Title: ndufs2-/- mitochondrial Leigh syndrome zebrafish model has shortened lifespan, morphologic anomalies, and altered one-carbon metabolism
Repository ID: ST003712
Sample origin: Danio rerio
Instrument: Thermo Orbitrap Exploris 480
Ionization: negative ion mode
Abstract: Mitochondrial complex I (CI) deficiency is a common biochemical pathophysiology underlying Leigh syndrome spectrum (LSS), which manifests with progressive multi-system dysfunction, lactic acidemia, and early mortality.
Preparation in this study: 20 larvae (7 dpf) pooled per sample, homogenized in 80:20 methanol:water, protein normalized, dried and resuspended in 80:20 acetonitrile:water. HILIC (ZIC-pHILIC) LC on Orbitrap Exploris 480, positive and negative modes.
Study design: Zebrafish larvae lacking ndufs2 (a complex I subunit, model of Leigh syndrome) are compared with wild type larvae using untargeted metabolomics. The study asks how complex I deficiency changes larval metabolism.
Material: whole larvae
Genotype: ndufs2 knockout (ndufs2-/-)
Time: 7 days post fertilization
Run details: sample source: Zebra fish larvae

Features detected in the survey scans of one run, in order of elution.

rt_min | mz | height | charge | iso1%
5.59 | 822.714 | 2.7e5 | 3 | 79
5.59 | 257.240 | 2.0e5 | - | -
5.59 | 241.182 | 1.9e5 | - | -
5.59 | 819.721 | 1.9e5 | - | -
5.59 | 202.073 | 1.8e5 | - | -
5.62 | 215.066 | 8.4e5 | - | -
5.62 | 273.085 | 5.3e5 | - | -
5.62 | 102.056 | 4.5e5 | - | -
5.62 | 244.131 | 3.3e5 | - | -
5.62 | 380.100 | 2.9e5 | - | -
5.62 | 159.078 | 2.0e5 | - | -
5.64 | 158.083 | 1.7e6 | 1 | 10
5.64 | 142.999 | 1.3e6 | - | -
5.64 | 131.085 | 1.3e6 | - | -
5.64 | 299.139 | 1.2e6 | 1 | 16
5.64 | 253.032 | 8.1e5 | - | -
5.64 | 226.076 | 4.9e5 | - | -
5.64 | 168.078 | 4.0e5 | - | -
5.64 | 231.040 | 3.2e5 | - | -
5.64 | 195.076 | 3.0e5 | - | -
5.64 | 261.183 | 2.7e5 | - | -
5.64 | 295.067 | 2.7e5 | - | -
5.64 | 166.099 | 2.4e5 | - | -
5.64 | 229.145 | 2.3e5 | - | -
5.64 | 341.176 | 1.8e5 | - | -
5.64 | 173.057 | 1.5e5 | - | -
5.66 | 256.237 | 2.0e6 | - | -
5.66 | 357.102 | 4.7e5 | - | -
5.66 | 429.200 | 3.2e5 | - | -
5.66 | 402.116 | 3.1e5 | - | -
5.66 | 359.151 | 2.8e5 | - | -
5.66 | 169.062 | 2.7e5 | - | -
5.66 | 384.106 | 2.0e5 | - | -
5.66 | 172.098 | 1.9e5 | - | -
5.66 | 304.105 | 1.6e5 | - | -
5.66 | 371.181 | 1.5e5 | - | -
5.66 | 99.045 | 1.5e5 | - | -
5.69 | 166.018 | 1.5e6 | - | -
5.69 | 173.010 | 1.3e6 | - | -
5.69 | 437.215 | 1.1e6 | 1 | 23
5.69 | 303.082 | 7.1e5 | - | -
5.69 | 254.081 | 6.2e5 | - | -
5.69 | 244.100 | 5.3e5 | - | -
5.69 | 161.082 | 4.1e5 | - | -
5.69 | 445.201 | 2.7e5 | - | -
5.69 | 229.068 | 2.1e5 | - | -
5.69 | 207.078 | 2.1e5 | - | -
5.69 | 190.052 | 1.7e5 | - | -
5.69 | 266.090 | 1.5e5 | - | -
5.71 | 187.025 | 1.0e6 | 1 | 11
5.71 | 322.078 | 6.0e5 | - | -
5.71 | 392.121 | 5.8e5 | - | -
5.71 | 410.131 | 4.5e5 | - | -
5.71 | 233.094 | 3.8e5 | - | -
5.71 | 146.083 | 3.4e5 | - | -
5.71 | 180.042 | 2.9e5 | - | -
5.71 | 300.107 | 2.9e5 | - | -
5.71 | 313.062 | 2.7e5 | - | -
5.71 | 143.992 | 1.5e5 | - | -
5.74 | 236.005 | 1.5e6 | - | -
5.74 | 88.041 | 1.3e6 | - | -
5.74 | 205.036 | 3.4e5 | - | -
5.74 | 309.113 | 1.9e5 | - | -
5.74 | 257.240 | 1.7e5 | - | -
5.76 | 170.080 | 3.0e5 | - | -
5.76 | 154.045 | 1.5e5 | - | -
5.78 | 173.094 | 6.5e5 | - | -
5.78 | 191.020 | 2.9e5 | - | -
5.78 | 285.272 | 2.6e5 | - | -
5.81 | 142.999 | 1.5e6 | 1 | 6
5.81 | 210.045 | 1.4e6 | 1 | 7
5.81 | 129.020 | 1.1e6 | - | -
5.81 | 208.986 | 1.1e6 | - | -
5.81 | 221.067 | 1.1e6 | - | -
5.81 | 99.009 | 9.6e5 | - | -
5.81 | 226.013 | 6.8e5 | - | -
5.81 | 343.173 | 6.0e5 | 1 | 14
5.81 | 111.009 | 5.8e5 | - | -
5.81 | 263.024 | 4.8e5 | - | -
5.81 | 288.077 | 4.6e5 | - | -
5.81 | 212.988 | 4.5e5 | - | -
5.81 | 190.036 | 4.2e5 | - | -
5.81 | 255.084 | 3.4e5 | - | -
5.81 | 163.040 | 2.8e5 | - | -
5.81 | 1169.613 | 2.8e5 | - | -
5.81 | 365.168 | 2.4e5 | - | -
5.81 | 235.047 | 2.2e5 | - | -
5.81 | 190.018 | 2.0e5 | - | -
5.81 | 199.134 | 2.0e5 | - | -
5.81 | 429.137 | 1.9e5 | - | -
5.81 | 116.973 | 1.9e5 | - | -
5.81 | 119.947 | 1.8e5 | - | -
5.81 | 253.131 | 1.8e5 | - | -
5.81 | 317.125 | 1.8e5 | - | -
5.81 | 298.248 | 1.5e5 | - | -
5.83 | 196.029 | 1.4e6 | - | -
5.83 | 228.065 | 1.4e6 | - | -
5.83 | 237.056 | 8.9e5 | - | -
5.83 | 272.100 | 8.7e5 | 1 | 15
5.83 | 233.031 | 5.9e5 | - | -
5.83 | 178.018 | 5.1e5 | - | -
5.83 | 173.046 | 4.1e5 | - | -
5.83 | 281.088 | 3.4e5 | - | -
5.83 | 142.051 | 3.3e5 | - | -
5.83 | 231.099 | 2.1e5 | - | -
5.83 | 425.177 | 1.9e5 | - | -
5.83 | 273.101 | 1.7e5 | - | -
5.83 | 191.057 | 1.6e5 | - | -
5.83 | 414.247 | 1.6e5 | - | -
5.83 | 123.046 | 1.5e5 | - | -
5.83 | 354.103 | 1.4e5 | - | -
5.85 | 180.053 | 2.3e6 | - | -
5.85 | 151.027 | 1.7e6 | - | -
5.85 | 146.046 | 4.2e5 | - | -
5.85 | 144.067 | 2.9e5 | - | -
5.85 | 167.035 | 2.7e5 | - | -
5.85 | 294.094 | 2.5e5 | - | -
5.85 | 373.078 | 2.3e5 | - | -
5.85 | 228.010 | 2.1e5 | - | -
5.85 | 185.045 | 1.5e5 | - | -
5.88 | 156.991 | 1.8e6 | 1 | 6
5.88 | 203.104 | 6.7e5 | - | -
5.88 | 210.983 | 3.7e5 | - | -
5.88 | 279.010 | 2.5e5 | - | -
5.88 | 202.029 | 2.0e5 | - | -
5.88 | 1170.116 | 1.8e5 | - | -
5.88 | 245.067 | 1.8e5 | - | -
5.88 | 183.078 | 1.7e5 | - | -
5.88 | 216.016 | 1.6e5 | - | -
5.88 | 1169.112 | 1.5e5 | - | -
5.90 | 217.004 | 1.2e6 | - | -
5.90 | 303.120 | 6.9e5 | - | -
5.90 | 274.097 | 1.6e5 | - | -
5.93 | 203.057 | 2.2e6 | - | -
5.93 | 232.046 | 1.0e6 | - | -
5.93 | 165.020 | 4.6e5 | - | -
5.93 | 135.032 | 3.2e5 | - | -
5.93 | 353.085 | 2.9e5 | - | -
5.93 | 314.049 | 2.7e5 | - | -
5.93 | 482.256 | 2.0e5 | - | -
5.95 | 242.079 | 6.3e5 | - | -
5.95 | 256.060 | 6.0e5 | - | -
5.95 | 339.048 | 4.9e5 | - | -
5.95 | 147.067 | 4.6e5 | - | -
5.95 | 174.078 | 3.6e5 | - | -
5.95 | 258.057 | 3.1e5 | - | -
5.95 | 235.020 | 2.8e5 | - | -
5.95 | 283.079 | 2.8e5 | - | -
5.95 | 317.016 | 2.3e5 | - | -
5.95 | 354.083 | 2.2e5 | - | -
5.95 | 248.020 | 2.1e5 | - | -
5.95 | 242.102 | 2.0e5 | - | -
5.95 | 324.058 | 1.8e5 | - | -
5.95 | 257.240 | 1.7e5 | - | -
5.97 | 133.016 | 2.2e6 | - | -
5.97 | 323.074 | 1.8e6 | - | -
5.97 | 208.001 | 8.4e5 | - | -
5.97 | 301.042 | 7.9e5 | - | -
5.97 | 187.049 | 6.5e5 | - | -
5.97 | 108.021 | 2.3e5 | - | -
5.97 | 152.024 | 2.2e5 | - | -
5.97 | 209.998 | 1.9e5 | - | -
5.97 | 405.077 | 1.8e5 | - | -
6.00 | 262.056 | 1.7e6 | - | -
6.00 | 278.030 | 5.8e5 | - | -
6.00 | 301.092 | 5.2e5 | - | -
6.00 | 549.147 | 3.0e5 | - | -
6.00 | 392.089 | 2.9e5 | - | -
6.00 | 354.133 | 2.7e5 | - | -
6.00 | 512.080 | 2.4e5 | - | -
6.00 | 374.070 | 2.3e5 | - | -
6.00 | 215.104 | 2.2e5 | - | -
6.00 | 254.221 | 1.9e5 | - | -
6.00 | 107.037 | 1.6e5 | - | -
6.02 | 240.074 | 1.8e6 | - | -
6.02 | 129.020 | 4.4e5 | - | -
6.02 | 275.059 | 4.0e5 | - | -
6.02 | 277.025 | 3.8e5 | - | -
6.02 | 245.040 | 3.3e5 | - | -
6.02 | 222.045 | 2.7e5 | - | -
6.02 | 188.016 | 2.3e5 | - | -
6.02 | 125.001 | 2.1e5 | - | -
6.02 | 154.014 | 1.9e5 | - | -
6.02 | 218.085 | 1.5e5 | - | -
6.05 | 221.013 | 2.3e6 | - | -
6.05 | 87.009 | 2.1e6 | - | -
6.05 | 217.013 | 1.8e6 | - | -
6.05 | 179.057 | 1.3e6 | - | -
6.05 | 116.036 | 1.2e6 | - | -
6.05 | 115.021 | 1.1e6 | - | -
6.05 | 291.058 | 9.7e5 | - | -
6.05 | 145.015 | 7.9e5 | - | -
6.05 | 261.047 | 6.6e5 | - | -
6.05 | 177.041 | 6.2e5 | - | -
6.05 | 243.063 | 5.5e5 | - | -
6.05 | 192.999 | 4.9e5 | - | -
6.05 | 257.083 | 4.8e5 | - | -
6.05 | 247.014 | 4.3e5 | - | -
6.05 | 333.094 | 4.1e5 | - | -
6.05 | 287.990 | 4.1e5 | - | -
6.05 | 127.004 | 3.2e5 | - | -
6.05 | 300.113 | 3.1e5 | - | -
6.05 | 261.042 | 2.8e5 | - | -
6.05 | 114.025 | 2.6e5 | - | -
6.05 | 226.778 | 2.5e5 | - | -
6.05 | 445.129 | 2.4e5 | - | -
6.05 | 192.002 | 2.2e5 | - | -
6.05 | 352.075 | 1.8e5 | - | -
6.05 | 245.084 | 1.8e5 | - | -
6.05 | 618.161 | 1.6e5 | - | -
6.07 | 258.080 | 2.4e6 | 1 | 9
6.07 | 376.115 | 1.1e6 | 1 | 14
6.07 | 270.976 | 1.1e6 | - | -
6.07 | 200.062 | 9.2e5 | - | -
6.07 | 315.097 | 6.9e5 | - | -
6.07 | 352.089 | 4.0e5 | - | -
6.07 | 565.121 | 3.8e5 | - | -
6.07 | 848.604 | 3.4e5 | 1 | 58
6.07 | 429.155 | 3.0e5 | - | -
6.07 | 240.024 | 2.7e5 | - | -
6.07 | 146.983 | 2.1e5 | - | -
6.07 | 156.031 | 2.0e5 | - | -
6.07 | 434.074 | 1.7e5 | - | -
6.07 | 132.031 | 1.4e5 | - | -
6.09 | 288.987 | 1.1e6 | - | -
6.09 | 269.980 | 4.4e5 | - | -
6.09 | 213.005 | 3.6e5 | - | -
6.09 | 260.058 | 3.3e5 | - | -
6.09 | 289.038 | 2.6e5 | - | -
6.09 | 211.009 | 2.5e5 | - | -
6.09 | 300.138 | 2.5e5 | - | -
6.12 | 236.080 | 2.1e6 | - | -
6.12 | 135.027 | 6.3e5 | - | -
6.12 | 231.037 | 5.7e5 | - | -
6.12 | 171.015 | 5.2e5 | - | -
6.12 | 238.094 | 3.6e5 | - | -
6.12 | 285.086 | 3.3e5 | - | -
6.12 | 255.197 | 2.8e5 | - | -
6.12 | 331.071 | 2.7e5 | - | -
6.12 | 112.988 | 2.5e5 | - | -
6.12 | 114.025 | 2.2e5 | - | -
6.12 | 215.129 | 2.1e5 | - | -
6.12 | 210.983 | 2.1e5 | - | -
6.12 | 230.047 | 1.6e5 | - | -
6.12 | 143.037 | 1.6e5 | - | -
6.12 | 299.260 | 1.5e5 | - | -
6.14 | 89.028 | 5.8e5 | - | -
6.14 | 267.234 | 1.5e5 | - | -
6.16 | 189.058 | 8.2e5 | - | -
6.16 | 215.074 | 6.2e5 | - | -
6.16 | 102.056 | 5.2e5 | - | -
6.16 | 185.044 | 4.6e5 | - | -
6.16 | 215.054 | 4.2e5 | - | -
6.16 | 217.036 | 2.3e5 | - | -
6.16 | 188.062 | 2.1e5 | - | -
6.16 | 214.077 | 1.7e5 | - | -
6.19 | 203.020 | 1.7e6 | - | -
6.19 | 192.053 | 7.2e5 | - | -
6.19 | 173.010 | 6.5e5 | - | -
6.19 | 226.084 | 4.1e5 | - | -
6.19 | 103.042 | 2.0e5 | - | -
6.19 | 172.062 | 1.9e5 | - | -
6.19 | 439.221 | 1.9e5 | - | -
6.19 | 156.066 | 1.5e5 | - | -
6.21 | 281.051 | 6.8e5 | - | -
6.21 | 347.073 | 4.6e5 | - | -
6.21 | 308.087 | 3.8e5 | - | -
6.21 | 370.090 | 2.5e5 | - | -
6.21 | 279.234 | 1.9e5 | - | -
6.24 | 198.077 | 1.3e6 | 1 | 19
6.24 | 85.005 | 9.2e5 | - | -
6.24 | 433.160 | 5.1e5 | - | -
6.24 | 162.983 | 2.4e5 | - | -
6.24 | 363.047 | 1.9e5 | - | -
6.24 | 171.139 | 1.7e5 | - | -
6.26 | 152.003 | 1.8e6 | - | -
6.26 | 155.066 | 8.0e5 | - | -
6.26 | 455.142 | 4.6e5 | - | -
6.26 | 161.082 | 3.4e5 | - | -
6.26 | 204.088 | 3.0e5 | - | -
6.26 | 202.029 | 2.5e5 | - | -
6.26 | 271.229 | 2.1e5 | - | -
6.26 | 100.004 | 2.1e5 | - | -
6.26 | 242.177 | 1.8e5 | - | -
6.26 | 241.182 | 1.8e5 | - | -
6.28 | 110.073 | 2.0e6 | - | -
6.28 | 634.198 | 2.0e6 | 1 | 29
6.28 | 278.077 | 1.8e6 | - | -
6.28 | 119.035 | 1.6e6 | - | -
6.28 | 869.235 | 9.6e5 | 1 | 45
6.28 | 114.056 | 8.9e5 | - | -
6.28 | 194.069 | 5.0e5 | - | -
6.28 | 217.084 | 4.7e5 | - | -
6.28 | 134.073 | 4.5e5 | - | -
6.28 | 847.241 | 4.2e5 | 1 | 41
6.28 | 128.072 | 3.4e5 | - | -
6.28 | 491.122 | 2.6e5 | - | -
6.28 | 416.133 | 2.3e5 | - | -
6.28 | 1066.303 | 2.2e5 | - | -
6.28 | 1072.323 | 2.2e5 | - | -
6.28 | 169.087 | 1.6e5 | - | -
6.28 | 863.218 | 1.5e5 | - | -
6.31 | 650.172 | 1.5e6 | 1 | 26
6.31 | 150.043 | 1.4e6 | - | -
6.31 | 184.011 | 1.0e6 | 1 | 13
6.31 | 831.266 | 5.6e5 | 1 | 48
6.31 | 278.064 | 5.4e5 | - | -
6.31 | 394.151 | 5.0e5 | - | -
6.31 | 628.181 | 4.6e5 | - | -
6.31 | 1088.297 | 4.2e5 | - | -
6.31 | 268.095 | 2.7e5 | - | -
6.31 | 158.989 | 2.7e5 | - | -
6.31 | 354.063 | 2.6e5 | - | -
6.31 | 674.204 | 1.7e5 | - | -
6.31 | 199.171 | 1.7e5 | - | -
6.33 | 853.261 | 7.3e5 | 1 | 36
6.33 | 641.092 | 4.3e5 | - | -
6.33 | 395.160 | 4.1e5 | - | -
6.33 | 475.144 | 3.3e5 | - | -
6.33 | 226.777 | 3.2e5 | - | -
6.33 | 1050.328 | 3.2e5 | - | -
6.33 | 285.271 | 2.7e5 | - | -
6.33 | 96.009 | 1.9e5 | - | -
6.33 | 227.166 | 1.8e5 | - | -
6.33 | 501.148 | 1.8e5 | - | -
6.33 | 358.199 | 1.6e5 | - | -
6.35 | 210.078 | 1.4e6 | - | -
6.35 | 612.203 | 8.6e5 | 1 | 29
6.35 | 196.080 | 7.3e5 | - | -
6.35 | 196.084 | 5.5e5 | - | -
6.35 | 347.098 | 4.6e5 | - | -
6.35 | 145.051 | 3.5e5 | - | -
6.35 | 634.185 | 1.9e5 | - | -
6.35 | 322.115 | 1.8e5 | - | -
6.35 | 318.981 | 1.5e5 | - | -
6.38 | 149.046 | 2.2e6 | - | -
6.38 | 161.046 | 7.4e5 | - | -
6.38 | 147.067 | 7.0e5 | - | -
6.38 | 196.065 | 5.9e5 | - | -
6.38 | 196.060 | 5.5e5 | - | -
6.38 | 113.000 | 3.4e5 | - | -
6.38 | 155.010 | 3.0e5 | - | -
6.38 | 186.008 | 2.6e5 | - | -
6.38 | 338.085 | 2.3e5 | - | -
6.40 | 282.085 | 1.9e6 | - | -
6.40 | 131.035 | 1.7e6 | - | -
6.40 | 112.986 | 1.2e6 | - | -
6.40 | 178.063 | 6.4e5 | - | -
6.40 | 258.084 | 5.6e5 | - | -
6.40 | 102.020 | 5.3e5 | - | -
6.40 | 237.092 | 3.9e5 | - | -
6.40 | 134.028 | 3.3e5 | - | -
6.40 | 185.010 | 2.8e5 | - | -
6.40 | 274.062 | 2.6e5 | - | -
6.40 | 205.036 | 2.6e5 | - | -
6.40 | 279.080 | 2.2e5 | - | -
6.40 | 395.143 | 2.0e5 | - | -
6.40 | 175.062 | 1.9e5 | - | -
6.40 | 155.060 | 1.7e5 | - | -
6.40 | 271.107 | 1.5e5 | - | -
6.40 | 140.987 | 1.5e5 | - | -
6.43 | 151.062 | 1.3e6 | - | -
6.43 | 196.078 | 1.1e6 | - | -
6.43 | 187.073 | 1.0e6 | - | -
6.43 | 196.079 | 7.2e5 | - | -
6.43 | 163.062 | 6.6e5 | - | -
6.43 | 196.066 | 5.7e5 | - | -
6.43 | 214.049 | 5.5e5 | - | -
6.43 | 150.068 | 5.5e5 | - | -
6.43 | 99.009 | 5.0e5 | - | -
6.43 | 142.051 | 4.4e5 | - | -
6.43 | 144.067 | 4.4e5 | - | -
6.43 | 343.127 | 3.8e5 | - | -
6.43 | 133.051 | 3.6e5 | - | -
6.43 | 191.057 | 3.5e5 | - | -
6.43 | 295.999 | 3.3e5 | - | -
6.43 | 226.778 | 3.2e5 | - | -
6.43 | 95.025 | 3.1e5 | - | -
6.43 | 176.047 | 2.9e5 | - | -
6.43 | 166.055 | 2.6e5 | - | -
6.43 | 672.154 | 2.6e5 | - | -
6.43 | 213.150 | 2.2e5 | - | -
6.43 | 221.067 | 2.2e5 | - | -
6.43 | 270.216 | 2.1e5 | - | -
6.43 | 108.057 | 1.8e5 | - | -
6.43 | 211.081 | 1.6e5 | - | -
6.45 | 144.031 | 2.3e6 | - | -
6.45 | 126.020 | 1.6e6 | - | -
6.45 | 155.002 | 1.4e6 | - | -
6.45 | 341.111 | 6.3e5 | - | -
6.45 | 255.133 | 5.6e5 | - | -
6.45 | 666.146 | 5.2e5 | - | -
6.45 | 176.057 | 5.2e5 | - | -
6.45 | 885.209 | 4.9e5 | - | -
6.45 | 335.135 | 4.3e5 | - | -
6.45 | 212.060 | 3.7e5 | - | -
6.45 | 417.229 | 2.9e5 | - | -
6.45 | 122.025 | 2.7e5 | - | -
6.45 | 497.139 | 2.5e5 | - | -
6.45 | 437.118 | 2.5e5 | - | -
